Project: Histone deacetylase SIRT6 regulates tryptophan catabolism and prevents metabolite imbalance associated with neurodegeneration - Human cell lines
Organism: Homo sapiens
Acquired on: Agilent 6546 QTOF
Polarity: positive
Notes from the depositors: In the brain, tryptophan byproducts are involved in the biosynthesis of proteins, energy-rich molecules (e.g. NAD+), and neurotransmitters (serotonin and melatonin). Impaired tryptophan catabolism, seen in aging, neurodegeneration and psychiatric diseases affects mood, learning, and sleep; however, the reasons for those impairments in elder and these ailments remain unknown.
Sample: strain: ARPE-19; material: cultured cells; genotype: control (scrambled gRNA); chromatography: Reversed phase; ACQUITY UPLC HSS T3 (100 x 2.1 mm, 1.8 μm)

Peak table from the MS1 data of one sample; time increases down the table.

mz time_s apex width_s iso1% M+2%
885.002 548 2.7e4 8 - -
968.674 548 2.7e4 20 - -
993.819 548 2.5e4 8 80 -
993.995 548 2.3e4 9 71 -
937.275 548 2.3e4 6 - -
929.927 548 2.3e4 15 - -
884.421 548 2.2e4 6 - -
937.443 548 2.2e4 6 - -
992.760 548 2.1e4 9 - -
933.389 548 2.1e4 6 - -
895.159 548 2.1e4 34 - -
840.703 548 2.1e4 6 - -
995.109 548 2.0e4 5 - -
987.764 548 1.9e4 10 - -
258.242 550 5.9e4 5 - -
157.122 550 5.5e4 5 - -
894.241 550 2.5e4 14 - -
861.194 550 2.5e4 15 - -
861.157 550 2.1e4 11 - -
968.592 550 2.1e4 15 - -
861.083 550 1.9e4 15 - -
307.111 551 1.6e5 5 - -
329.092 551 1.4e5 5 - -
197.115 551 1.2e5 6 - -
351.100 551 9.0e4 5 - -
175.133 551 4.0e4 5 - -
885.633 551 2.6e4 23 - -
930.047 551 2.3e4 16 - -
929.848 551 2.3e4 15 - -
930.131 551 2.3e4 15 - -
968.801 551 2.1e4 19 - -
861.306 551 1.8e4 9 - -
318.299 552 4.1e4 4 - -
968.718 552 2.7e4 15 - -
830.406 552 2.5e4 20 - -
894.317 552 2.4e4 16 - -
968.634 552 2.3e4 13 - -
894.278 552 2.3e4 14 - -
894.202 552 2.2e4 19 72 -
830.472 552 2.2e4 20 - -
267.120 552 2.1e4 11 - -
861.232 552 2.1e4 13 - -
856.966 552 2.1e4 24 - -
781.590 552 1.9e4 15 - -
894.124 552 1.9e4 9 84 -
930.089 552 1.8e4 14 - -
983.963 552 1.8e4 23 - -
861.268 552 1.8e4 11 - -
286.201 553 5.8e4 5 - -
269.136 553 3.9e4 11 - -
930.008 553 2.6e4 15 - -
830.344 553 2.5e4 28 - -
830.287 553 2.4e4 24 - -
929.888 553 2.4e4 15 - -
894.163 553 2.3e4 13 - -
830.507 553 2.3e4 19 - -
857.035 553 2.2e4 19 - -
929.968 553 2.1e4 14 60 -
968.760 553 2.1e4 16 - -
968.551 553 2.1e4 14 - -
916.103 553 2.0e4 16 - -
857.000 553 2.0e4 24 - -
830.540 553 1.9e4 21 - -
861.121 553 1.9e4 18 - -
805.275 553 1.9e4 9 - -
895.003 553 1.9e4 18 - -
861.011 553 1.8e4 9 - -
805.211 553 1.8e4 5 - -
207.159 555 6.2e4 5 - -
830.329 555 2.4e4 8 - -
857.130 555 2.3e4 16 - -
830.220 555 2.2e4 15 - -
916.035 555 2.0e4 21 - -
805.244 555 2.0e4 25 - -
948.714 555 2.0e4 18 - -
885.531 555 2.0e4 25 - -
861.046 555 1.9e4 11 - -
983.849 555 1.8e4 14 - -
857.193 555 1.8e4 24 - -
830.437 556 3.0e4 20 - -
830.253 556 2.6e4 16 - -
857.063 556 2.3e4 21 - -
865.893 556 1.9e4 49 - -
885.498 556 1.8e4 24 - -
805.122 556 1.8e4 25 - -
186.221 557 1.1e5 6 - -
300.216 557 8.7e4 5 - -
830.376 557 2.6e4 18 - -
916.067 557 2.3e4 21 - -
857.162 557 2.1e4 20 - -
916.137 557 2.0e4 16 - -
948.786 557 1.9e4 20 - -
948.821 557 1.8e4 18 - -
983.884 557 1.8e4 28 - -
293.135 557 1.8e4 5 - -
857.096 558 2.5e4 19 - -
916.172 558 1.8e4 33 - -
948.891 558 1.8e4 26 - -
885.570 560 2.3e4 25 - -
885.600 560 2.2e4 20 - -
885.699 560 2.1e4 19 - -
805.183 560 2.0e4 25 - -
885.667 560 1.9e4 20 - -
948.748 560 1.9e4 23 - -
805.213 560 1.7e4 26 - -
309.055 561 6.2e4 4 - -
264.144 561 3.6e4 5 - -
991.372 561 2.4e4 33 - -
830.313 561 2.2e4 15 - -
805.151 561 2.1e4 36 - -
478.107 562 1.5e5 6 - -
476.242 564 1.8e4 6 - -
273.167 565 1.6e5 6 - -
205.060 565 1.5e5 5 - -
183.078 565 1.0e5 5 - -
389.214 566 2.7e4 8 - -
281.135 566 1.9e4 9 - -
179.104 567 5.9e4 5 - -
870.748 567 1.8e4 60 - -
288.216 569 1.5e5 5 - -
185.116 570 1.1e5 6 - -
347.103 570 8.0e4 5 - -
167.106 570 5.3e4 5 - -
176.070 570 3.5e4 5 - -
297.167 570 3.4e4 5 - -
293.135 570 2.2e4 6 - -
325.121 571 9.2e4 5 - -
317.193 572 1.0e5 5 - -
130.122 572 9.6e4 5 - -
991.310 572 2.7e4 45 - -
193.120 574 1.3e5 5 - -
80.948 575 3.6e4 88 - -
158.961 577 3.3e4 189 - -
161.096 579 4.8e4 5 - -
369.078 580 2.4e4 6 - -
284.056 582 6.7e4 9 - -
262.074 582 4.0e4 9 - -
199.130 582 2.5e4 4 - -
385.146 584 3.0e4 5 - -
918.033 585 1.9e4 15 - -
360.274 586 4.1e4 5 - -
918.218 586 2.2e4 24 - -
918.309 586 2.1e4 21 - -
156.042 587 4.2e4 59 - -
918.125 587 1.8e4 21 - -
918.489 589 1.8e4 35 - -
252.157 590 7.4e4 5 - -
230.175 590 5.6e4 5 - -
279.204 594 3.9e4 5 - -
202.216 595 1.2e5 5 - -
307.111 595 7.0e4 10 16 -
261.105 595 1.9e4 8 - -
290.268 596 7.2e4 4 - -
329.093 596 4.7e4 11 19 -
326.232 596 1.8e4 5 - -
572.142 597 9.2e4 5 29 -
315.177 597 5.2e4 9 - -
163.075 599 1.6e5 5 - -
545.205 599 6.6e4 5 - -
594.124 599 3.1e4 5 - -
358.258 599 3.0e4 9 - -
295.151 599 2.5e4 11 - -
269.135 599 2.5e4 9 - -
221.114 599 2.0e4 11 - -
297.167 600 6.6e4 6 - -
243.156 600 2.3e4 11 - -
357.087 604 3.7e4 5 - -
287.182 604 1.9e4 9 - -
367.131 605 1.3e5 6 21 -
709.195 605 4.9e4 5 - -
542.252 605 3.5e4 11 37 -
223.141 609 7.1e4 5 - -
201.159 609 4.6e4 5 - -
144.138 609 1.9e4 5 - -
293.095 611 4.6e4 5 - -
314.232 611 3.9e4 6 - -
207.543 612 7.8e4 5 28 -
216.529 612 7.5e4 6 23 -
456.179 612 6.7e4 6 - -
466.200 612 5.4e4 6 - -
220.067 612 5.4e4 6 37 -
735.149 612 5.3e4 5 - -
474.166 612 5.3e4 6 29 -
482.158 612 4.2e4 5 - -
895.010 612 2.0e4 9 39 -
379.069 614 8.6e4 8 20 -
228.056 614 3.6e4 5 - -
217.527 614 3.4e4 5 - -
484.156 614 2.1e4 8 - -
437.028 615 2.3e4 8 - -
311.146 616 3.1e4 5 - -
191.104 617 3.2e4 20 - -
199.132 617 2.7e4 5 - -
566.134 620 5.8e4 5 - -
709.195 620 4.6e4 6 38 -
386.289 620 3.9e4 5 - -
572.142 620 2.7e4 5 - -
369.224 620 2.0e4 5 - -
296.146 621 7.3e4 4 - -
193.120 621 3.2e4 8 - -
